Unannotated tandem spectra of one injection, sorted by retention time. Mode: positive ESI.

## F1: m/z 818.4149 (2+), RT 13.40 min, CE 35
moz <- c(472.3445, 665.7525, 666.4122, 680.0125, 687.6543, 722.6951, 736.4380, 744.1835, 744.8809, 777.7424, 778.3920, 786.5803, 801.0970, 801.8896, 808.4301, 809.3681, 994.4100, 1065.4561, 1066.5129, 1164.5248, 1165.6626, 1221.5024, 1222.5028, 1358.6820)
y <- c(8, 12, 5, 54, 4, 21, 71, 14, 7, 33, 21, 100, 15, 4, 5, 4, 9, 19, 8, 46, 18, 16, 10, 7)

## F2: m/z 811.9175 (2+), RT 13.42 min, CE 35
moz <- c(666.5590, 667.3367, 680.1985, 680.9633, 723.2531, 723.9669, 728.3572, 736.9176, 737.5450, 738.4144, 788.8334, 789.5822, 793.7455, 794.4653, 802.5730, 1066.3994, 1067.5275, 1164.5439, 1165.4398, 1166.3923, 1167.3960, 1221.4828, 1222.5475, 1223.5166)
y <- c(23, 6, 33, 47, 19, 6, 8, 78, 100, 6, 32, 6, 7, 12, 5, 8, 6, 6, 16, 20, 4, 4, 6, 9)

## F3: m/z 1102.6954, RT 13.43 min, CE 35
moz <- c(340.2546, 357.3255, 485.2586, 486.2924, 487.1599, 504.2791, 537.4860, 599.2914, 607.4587, 608.3751, 617.4117, 647.3857, 648.3660, 665.2605, 666.2399, 745.2902, 746.3190, 816.9100, 835.0281, 876.2349, 891.2930, 892.4202, 893.4548, 971.5382, 989.4388, 1044.4120, 1074.5255, 1084.5046)
y <- c(6, 6, 20, 24, 20, 8, 6, 5, 8, 15, 4, 33, 31, 97, 100, 4, 5, 5, 4, 9, 4, 21, 10, 11, 10, 33, 8, 81)

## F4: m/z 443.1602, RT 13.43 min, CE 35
moz <- c(281.1516)
y <- c(100)

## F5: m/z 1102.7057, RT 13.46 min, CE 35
moz <- c(391.2421, 485.2964, 486.2620, 505.3229, 607.5032, 608.2802, 647.3545, 648.2658, 665.1866, 666.2161, 835.5009, 892.3030, 893.3376, 1043.3909, 1044.3186, 1084.4792)
y <- c(4, 16, 26, 6, 8, 9, 17, 37, 66, 100, 5, 13, 8, 5, 24, 40)

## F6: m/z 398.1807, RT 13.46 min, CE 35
moz <- c(167.1029, 236.1575, 269.1252, 307.9622, 315.7715, 371.3850, 380.1111)
y <- c(28, 100, 6, 8, 5, 5, 8)

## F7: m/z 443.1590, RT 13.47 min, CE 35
moz <- c(281.1636)
y <- c(100)

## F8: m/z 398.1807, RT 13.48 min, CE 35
moz <- c(167.1884, 236.1847, 328.7444, 336.2723, 343.3475, 365.7301, 366.4094, 380.1206, 386.1508, 388.9347)
y <- c(38, 100, 6, 11, 7, 15, 9, 8, 8, 6)

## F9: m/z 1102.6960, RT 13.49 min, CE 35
moz <- c(339.2067, 485.2708, 486.2549, 505.2641, 514.3749, 607.3658, 633.2415, 647.3142, 648.2764, 665.2549, 666.3220, 891.5575, 892.3929, 893.4119, 971.1786, 1044.4077, 1084.4657)
y <- c(7, 5, 12, 5, 5, 7, 5, 19, 26, 54, 100, 5, 8, 9, 7, 28, 32)

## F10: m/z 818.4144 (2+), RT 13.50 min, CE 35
moz <- c(455.2099, 472.2289, 571.2039, 642.2576, 665.8290, 680.0197, 687.5958, 722.2988, 722.9177, 727.7586, 736.5236, 744.5223, 777.9229, 786.5598, 800.5705, 801.2438, 808.3749, 994.3726, 995.3143, 1065.4556, 1066.4547, 1164.4969, 1165.4565, 1221.4414, 1222.5939, 1358.4994, 1359.6443)
y <- c(5, 5, 5, 4, 10, 69, 7, 8, 5, 5, 74, 14, 56, 100, 8, 16, 5, 9, 5, 16, 5, 43, 17, 15, 9, 4, 6)

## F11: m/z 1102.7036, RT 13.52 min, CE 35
moz <- c(339.3347, 485.4266, 486.3469, 536.2792, 607.5071, 608.2896, 633.3350, 647.3712, 648.3793, 665.2072, 666.2993, 746.3744, 835.1652, 892.2106, 893.4277, 989.4440, 1044.3973, 1084.5159)
y <- c(6, 19, 16, 4, 5, 8, 5, 16, 35, 64, 100, 6, 4, 7, 12, 10, 32, 39)

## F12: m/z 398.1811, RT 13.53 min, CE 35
moz <- c(134.1221, 167.1560, 236.1447, 254.1893, 261.2659, 336.2489, 353.0588, 354.3624, 362.3198, 366.1650, 380.0923, 381.0406)
y <- c(5, 36, 100, 4, 4, 14, 6, 6, 6, 21, 35, 6)

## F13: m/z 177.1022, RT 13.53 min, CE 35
moz <- c(160.0959)
y <- c(100)

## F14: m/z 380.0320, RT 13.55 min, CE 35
moz <- c(311.9127)
y <- c(100)

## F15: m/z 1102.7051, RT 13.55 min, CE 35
moz <- c(339.3343, 391.3783, 485.1888, 486.2745, 487.2122, 505.4030, 536.3608, 607.3918, 608.2143, 647.3715, 648.2833, 665.2933, 666.3695, 892.1556, 893.3947, 971.4420, 1043.9060, 1044.5570, 1084.0127, 1084.6204)
y <- c(5, 5, 14, 19, 7, 6, 5, 12, 9, 22, 28, 63, 100, 15, 9, 11, 7, 22, 5, 45)

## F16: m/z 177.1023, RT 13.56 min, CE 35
moz <- c(160.1159)
y <- c(100)

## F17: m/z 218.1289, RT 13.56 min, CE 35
moz <- c(73.0818, 124.1025, 146.0905, 148.0845, 155.9023, 158.1588, 165.1482, 171.1026, 171.8744, 177.0354, 179.0575, 186.7884, 188.1124, 190.1345, 194.9263, 200.1998, 209.0783)
y <- c(26, 4, 11, 9, 6, 4, 27, 100, 72, 27, 13, 8, 16, 19, 46, 44, 30)

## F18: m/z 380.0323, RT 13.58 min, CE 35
moz <- c(311.9464)
y <- c(100)

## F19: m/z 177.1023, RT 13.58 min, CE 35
moz <- c(160.1151)
y <- c(100)

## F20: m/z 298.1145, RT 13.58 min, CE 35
moz <- c(152.0761, 166.1166)
y <- c(100, 88)

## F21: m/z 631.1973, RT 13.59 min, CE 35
moz <- c(307.1301, 468.9552)
y <- c(33, 100)

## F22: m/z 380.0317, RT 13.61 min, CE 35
moz <- c(311.9613)
y <- c(100)

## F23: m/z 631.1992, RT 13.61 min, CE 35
moz <- c(307.0974, 469.1252)
y <- c(30, 100)

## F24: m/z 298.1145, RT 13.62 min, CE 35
moz <- c(152.0051, 166.0662)
y <- c(100, 11)

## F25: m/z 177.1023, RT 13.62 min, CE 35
moz <- c(160.0788)
y <- c(100)

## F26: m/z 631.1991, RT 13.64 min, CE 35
moz <- c(307.1749, 469.0341)
y <- c(34, 100)

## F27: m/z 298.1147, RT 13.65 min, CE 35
moz <- c(152.1106)
y <- c(100)

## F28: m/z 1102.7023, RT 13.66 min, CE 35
moz <- c(391.4138, 485.2530, 486.1952, 504.3424, 608.2321, 647.4317, 648.4009, 665.2441, 666.2976, 835.2339, 892.4714, 893.4127, 971.4706, 1044.4519, 1084.4906)
y <- c(7, 12, 18, 5, 8, 26, 20, 60, 100, 4, 11, 7, 10, 30, 35)

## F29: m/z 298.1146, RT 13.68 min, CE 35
moz <- c(152.0686)
y <- c(100)

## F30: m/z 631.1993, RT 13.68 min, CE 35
moz <- c(307.1864, 468.9868)
y <- c(33, 100)

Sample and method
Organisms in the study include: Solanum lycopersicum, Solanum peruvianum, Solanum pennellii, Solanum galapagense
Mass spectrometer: LTQ-FT (Thermo Fisher Scientific)
This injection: organism: Solanum peruvianum; tissue: fruit; cultivar: LA3858
Study: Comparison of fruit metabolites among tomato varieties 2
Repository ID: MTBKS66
